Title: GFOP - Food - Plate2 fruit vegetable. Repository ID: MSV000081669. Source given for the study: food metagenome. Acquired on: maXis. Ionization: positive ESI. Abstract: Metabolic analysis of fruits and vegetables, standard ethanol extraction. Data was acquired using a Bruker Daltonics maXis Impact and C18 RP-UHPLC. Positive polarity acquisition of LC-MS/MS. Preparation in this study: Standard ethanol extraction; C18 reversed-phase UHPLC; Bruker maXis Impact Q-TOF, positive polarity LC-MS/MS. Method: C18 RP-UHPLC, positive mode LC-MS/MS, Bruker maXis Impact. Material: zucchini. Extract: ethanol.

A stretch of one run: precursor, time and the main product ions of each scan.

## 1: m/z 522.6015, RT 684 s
522.600 999
507.536 21
506.536 64
381.337 12
270.318 46
265.278 14
264.271 35
264.247 12
256.266 20

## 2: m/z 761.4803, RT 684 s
761.479 612
759.461 155
758.470 83
745.476 100
638.486 76
637.481 237
636.476 405
635.468 999
633.447 96
619.473 153
589.449 262
277.182 109
249.187 68
148.999 288

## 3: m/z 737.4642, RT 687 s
735.458 368
720.472 192
719.469 540
613.487 262
612.434 422
611.435 999
609.451 226
599.505 230
595.470 207
594.463 162
593.454 442
573.494 160
164.010 161
148.998 440

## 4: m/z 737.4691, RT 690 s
735.463 851
720.467 220
719.468 438
613.484 270
612.439 478
611.438 999
610.459 363
609.453 901
596.482 166
595.476 636
594.464 174
593.459 440
164.009 174
148.998 505

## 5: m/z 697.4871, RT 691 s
597.494 165
575.504 80
573.486 183
572.477 347
571.477 999
570.466 163
569.460 230
315.235 184
313.276 417
259.207 284
241.197 159
183.043 225
161.134 80
147.119 104

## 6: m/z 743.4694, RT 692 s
743.469 947
635.470 52
619.466 81
618.462 380
617.459 845
597.487 49
596.482 163
595.477 289
466.246 47
465.242 170
167.009 90
148.999 999

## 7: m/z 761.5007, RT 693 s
759.451 80
637.494 83
636.490 116
635.487 277
595.479 166
590.454 391
589.452 870
351.222 78
313.273 77
278.185 190
277.182 999
249.188 221
183.042 58
137.061 283

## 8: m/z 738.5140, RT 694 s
736.464 100
735.460 118
618.466 65
617.460 999
613.485 102
611.442 114
609.453 141
596.481 251
595.479 878
465.243 182
261.226 75
183.046 70
167.008 68
148.999 880

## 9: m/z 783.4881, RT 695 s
783.486 173
780.554 66
659.398 55
658.478 88
657.481 221
657.403 71
597.483 94
596.482 302
595.480 674
335.263 85
261.226 42
185.078 68
184.075 999

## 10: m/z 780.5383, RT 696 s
657.474 55
657.402 59
597.485 84
596.483 451
595.478 999
335.262 89
335.155 59
261.224 70
184.075 470
183.042 42
121.101 40

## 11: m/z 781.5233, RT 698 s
779.570 89
657.475 44
657.397 69
597.481 92
596.479 432
595.476 999
335.261 71
261.223 54
184.075 344
183.042 47
121.102 54

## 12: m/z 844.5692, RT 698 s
597.482 71
596.482 343
595.476 782
335.260 82
261.224 50
183.042 52
125.083 399
124.088 999
123.093 190

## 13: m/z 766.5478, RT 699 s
763.483 46
637.487 48
597.475 116
596.483 481
595.477 999
336.264 51
335.261 157
261.214 46
201.057 45
183.045 74
135.121 65
121.101 46

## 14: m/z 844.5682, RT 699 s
597.485 88
596.481 446
595.476 689
335.263 107
135.118 40
125.085 358
124.088 999
123.093 184

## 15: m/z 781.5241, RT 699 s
779.574 105
659.402 52
657.470 55
657.400 120
597.485 95
596.480 378
595.479 999
335.259 82
261.222 62
184.075 585
183.038 46
135.119 69
121.098 55

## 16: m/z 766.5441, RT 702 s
597.485 104
596.481 395
595.477 999
487.228 48
465.245 41
335.262 155
323.198 70
261.222 48
183.043 96

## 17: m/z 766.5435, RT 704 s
597.478 87
596.480 488
595.476 999
488.225 43
487.223 99
465.243 94
385.274 51
336.265 56
335.259 215
323.198 141
201.054 65
183.042 56
170.981 52
155.011 41

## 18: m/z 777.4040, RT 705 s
596.481 240
595.476 999
337.148 65
336.157 42
335.261 89
335.156 138
279.090 50
261.222 89
225.042 57
189.008 41
184.075 281
183.042 42
135.117 47
121.102 43

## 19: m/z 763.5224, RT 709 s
596.478 75
595.474 249
335.258 42
323.199 61
277.177 48
101.072 999

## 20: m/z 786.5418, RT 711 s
664.462 141
663.458 228
608.402 141
607.396 265
552.335 79
551.333 227
496.276 45
495.270 154
125.084 387
124.088 999
123.092 162

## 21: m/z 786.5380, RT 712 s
664.461 103
663.458 187
657.399 42
608.400 93
607.397 251
552.338 72
551.332 207
496.270 50
495.270 154
125.084 477
124.088 999
123.092 218

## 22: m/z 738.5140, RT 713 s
635.467 42
618.464 75
617.459 986
596.482 280
595.477 858
465.241 202
335.258 42
261.223 85
167.009 78
148.998 999
135.118 53
121.103 70

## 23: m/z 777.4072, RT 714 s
597.481 49
596.480 279
595.476 999
337.149 83
336.156 70
335.260 75
335.154 220
279.092 116
243.052 54
227.046 48
225.044 145
189.006 71
184.073 259
183.042 50

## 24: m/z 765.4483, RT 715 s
765.449 999
597.484 37
596.477 140
595.476 372
488.226 26
487.220 133
465.243 78
336.258 20
335.258 66
324.198 33
323.199 155
183.040 37
170.978 25
101.072 315

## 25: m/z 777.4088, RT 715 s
596.480 275
595.478 999
337.150 110
336.158 55
335.259 88
335.153 253
279.087 131
261.225 82
243.053 65
227.041 65
225.043 128
203.023 52
189.006 73
184.075 390

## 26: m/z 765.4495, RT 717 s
765.451 999
597.487 27
596.482 199
595.479 411
488.222 40
487.221 120
466.252 25
465.243 116
335.261 65
324.202 34
323.198 172
183.044 26
170.981 54
101.072 145

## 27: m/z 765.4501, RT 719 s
765.449 999
597.477 49
596.484 161
595.476 392
488.226 35
487.225 141
465.243 108
385.273 30
335.261 64
323.197 115
261.222 22
183.042 29
170.980 56
101.072 96

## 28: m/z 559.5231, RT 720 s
559.520 999
559.382 59

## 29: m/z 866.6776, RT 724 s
866.676 999
864.517 52
863.517 25
596.478 13
595.482 13
592.252 14
152.081 14
149.082 18

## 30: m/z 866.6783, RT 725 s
866.674 999
864.510 14
863.526 22
664.648 12
597.492 14
595.475 16
151.097 13
143.081 17

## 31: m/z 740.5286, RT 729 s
619.473 279
618.461 210
617.457 507
598.494 160
597.491 393
596.480 147
595.479 309
465.241 130
335.261 47
167.010 73
148.999 999

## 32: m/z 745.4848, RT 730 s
745.483 728
743.469 305
621.479 50
620.479 253
619.475 571
618.462 124
617.458 302
598.495 116
597.491 230
595.473 83
467.255 65
465.240 118
167.009 87
148.998 999

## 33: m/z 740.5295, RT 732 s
620.479 48
619.475 598
618.462 148
617.459 458
598.496 221
597.492 729
596.477 137
595.480 310
467.255 58
465.239 148
261.228 46
167.009 95
148.999 999
121.103 60

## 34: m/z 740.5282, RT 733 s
620.481 45
619.475 676
618.460 110
617.459 333
599.498 51
598.495 211
597.492 701
596.477 73
595.476 215
467.255 56
465.242 135
261.223 57
167.009 58
148.998 999

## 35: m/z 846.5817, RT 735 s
843.509 70
683.639 59
682.639 55
665.638 78
664.628 110
599.499 71
598.495 340
597.491 644
595.476 89
280.263 57
262.256 47
125.084 272
124.088 999
123.092 134

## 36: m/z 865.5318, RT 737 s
865.531 999
863.511 158
862.508 28
595.289 35
594.282 276
593.279 506
592.273 193
591.262 178
590.265 31
534.263 73
533.256 204
532.245 27
531.244 52
139.089 26

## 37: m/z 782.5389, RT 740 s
659.413 128
599.495 74
598.495 500
597.492 999
595.477 109
339.161 56
337.274 53
337.165 104
335.153 75
261.220 54
225.041 56
184.072 213
183.042 72
121.101 56

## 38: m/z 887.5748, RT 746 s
887.571 999
828.548 18
575.263 18
166.101 44
165.113 28
163.096 17
162.100 16

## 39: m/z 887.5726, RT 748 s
887.572 999
828.551 11
827.546 21
593.274 13
575.273 19
515.247 10
166.099 45
165.113 12
164.119 9
162.102 11

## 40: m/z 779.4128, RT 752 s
598.494 287
597.491 999
596.481 47
595.477 90
339.165 65
337.273 61
337.166 139
335.153 126
261.222 47
225.041 71
189.004 43
184.074 254
121.102 44

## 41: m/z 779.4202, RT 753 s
599.500 57
598.495 313
597.490 999
595.477 73
339.165 60
338.172 46
337.166 137
335.153 152
279.090 59
261.224 56
225.042 63
189.010 68
184.073 219
183.042 45

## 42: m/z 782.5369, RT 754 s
661.408 60
660.415 53
659.414 98
599.494 95
598.493 471
597.490 999
597.400 43
595.472 56
337.277 57
337.168 123
335.154 84
225.040 51
184.074 175
183.042 87

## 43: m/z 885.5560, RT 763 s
885.557 999
881.688 31
826.539 16
825.526 14
609.273 16
166.097 21
165.115 21
162.104 12
161.073 13

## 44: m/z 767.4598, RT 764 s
767.464 999
765.445 48
598.493 164
597.489 363
489.235 71
487.221 119
467.251 47
465.242 58
337.275 55
335.257 38
325.215 50
323.197 82
183.043 64
170.981 44

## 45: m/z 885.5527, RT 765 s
885.557 999
825.534 26
166.102 32
163.099 26
162.102 16

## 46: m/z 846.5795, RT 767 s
844.508 71
844.064 113
843.558 157
843.509 145
599.493 85
598.493 315
597.490 655
183.041 54
125.083 341
124.087 999
123.093 82

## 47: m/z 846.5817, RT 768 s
844.557 47
844.511 44
844.054 133
843.556 128
598.494 357
597.490 706
125.083 235
124.087 999
123.090 159

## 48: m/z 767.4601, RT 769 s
767.459 999
765.446 88
598.488 126
597.490 513
489.234 78
487.223 91
467.254 80
465.240 86
335.260 46
325.211 73
323.198 94
263.235 43
183.040 53
170.978 74

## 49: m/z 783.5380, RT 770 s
661.413 78
660.412 59
659.408 272
599.491 86
598.494 469
597.489 999
595.473 49
338.166 49
337.270 43
337.148 58
335.258 65
263.235 41
184.073 265
183.043 66

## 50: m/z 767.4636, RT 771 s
767.462 999
765.440 57
645.487 106
623.503 54
599.500 55
598.492 305
597.489 564
487.218 57
467.258 78
465.240 69
335.257 62
325.215 53
323.194 78
148.996 64

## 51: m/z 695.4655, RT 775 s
695.462 268
693.452 90
595.472 153
574.492 229
573.490 999
570.460 123
569.454 153
547.475 102
335.259 68
313.278 75
261.221 94
183.043 110
148.998 267
135.117 103

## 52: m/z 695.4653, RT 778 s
695.461 94
574.490 162
573.488 999
569.453 75
335.256 58
313.274 129
261.223 91
239.237 56
183.042 58
148.996 83

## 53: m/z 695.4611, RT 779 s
695.461 64
595.467 49
574.495 220
573.489 999
569.452 46
335.259 46
317.245 47
313.273 101
261.222 63
183.043 71
148.996 79

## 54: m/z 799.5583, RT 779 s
597.487 72
574.488 69
573.499 132
102.077 53
101.072 999

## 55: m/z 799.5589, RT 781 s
573.487 106
102.076 49
101.071 999

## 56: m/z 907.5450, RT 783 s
907.537 579
631.244 59
630.240 254
629.238 778
628.226 78
598.211 67
597.211 104
555.231 70
554.223 387
553.220 999

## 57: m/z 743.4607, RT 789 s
743.460 999
621.484 48
619.470 90
617.454 44
600.507 40
599.505 89
597.487 68
487.219 87
466.244 40
465.238 136
323.195 58
301.211 66
170.980 48
148.997 194

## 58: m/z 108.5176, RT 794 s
106.015 647
102.959 625
101.946 599
99.949 999
97.008 254
90.948 774
88.004 514
87.001 640
57.937 685

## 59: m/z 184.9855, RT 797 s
159.967 91
136.954 185
131.974 472
126.966 115
119.975 108
118.968 293
118.942 284
117.979 254
116.972 999
115.980 123
113.964 641
97.969 557
90.948 90
56.945 75
